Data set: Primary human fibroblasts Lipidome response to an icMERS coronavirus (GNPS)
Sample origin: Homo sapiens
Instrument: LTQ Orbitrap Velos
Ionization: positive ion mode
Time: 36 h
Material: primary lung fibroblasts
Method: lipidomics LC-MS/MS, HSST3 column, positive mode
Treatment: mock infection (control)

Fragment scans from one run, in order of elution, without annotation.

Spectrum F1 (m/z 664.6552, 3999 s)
mz,I %
608.5295,100
646.7919,37
607.6869,16
552.4237,11
647.7589,10
629.7538,9
551.4328,4
606.9404,3
646.1165,2
609.4594,2

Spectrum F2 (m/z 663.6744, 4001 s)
mz,I %
607.4647,100
551.4105,13
645.7935,9
608.2825,4
646.8491,2

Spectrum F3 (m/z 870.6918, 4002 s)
mz,I %
184.0597,100
852.9807,40
851.9371,16
685.7690,12
811.8481,10
812.9286,8
811.0181,6
757.8832,6
729.8877,5
838.9532,5

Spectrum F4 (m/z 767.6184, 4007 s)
mz,I %
749.8113,100
626.6642,43
711.7212,40
748.8590,19
539.4853,17
693.7217,17
750.7457,16
513.4048,11
636.8684,11
709.7604,11

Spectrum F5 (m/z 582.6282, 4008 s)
mz,I %
564.7238,100
565.6649,58
563.8250,57
298.3712,17
547.6692,14
550.6774,12
546.7089,11
524.6115,10
526.0865,10

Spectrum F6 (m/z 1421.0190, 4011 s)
mz,I %
1402.4540,100
1403.3165,67
1361.4080,43
1359.4784,36
1352.5023,33
845.7108,33
1301.3923,33
1363.4155,26
939.8016,26
1293.8657,24

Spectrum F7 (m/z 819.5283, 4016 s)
mz,I %
463.5142,100
445.5217,55
801.9274,27
184.0483,23
322.0637,16
801.0317,16
802.6005,15
634.7273,11
185.0958,5
759.8270,5

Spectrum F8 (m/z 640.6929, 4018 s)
mz,I %
622.7606,100
605.7505,18
604.7988,16
623.6570,7
440.6917,3
584.6309,3
412.4926,3
143.1414,2
594.7728,2
568.7115,2

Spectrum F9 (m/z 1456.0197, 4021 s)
mz,I %
1438.3231,100
877.6436,71
879.6167,69
852.6127,68
878.6875,47
880.7268,41
851.5818,39
854.7434,37
853.8025,36
867.5017,34

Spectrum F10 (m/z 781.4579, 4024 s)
mz,I %
407.4782,100
764.0112,30
764.6476,20
340.0718,14
725.7263,10
763.0074,9
721.7195,5
392.3956,5
746.7925,5
656.8278,5

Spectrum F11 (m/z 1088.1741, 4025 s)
mz,I %
550.5907,100
538.5908,90
564.6072,45
524.5765,28
527.3986,10
184.0717,8
459.3303,8
624.4949,6
975.0786,4
106.8905,4

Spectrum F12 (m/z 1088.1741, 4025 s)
mz,I %
538.6462,100
550.6585,82
524.6557,82
564.7224,60
1070.1711,32
1071.0541,13
1056.0927,12
624.6357,12
464.3954,11
623.6131,11
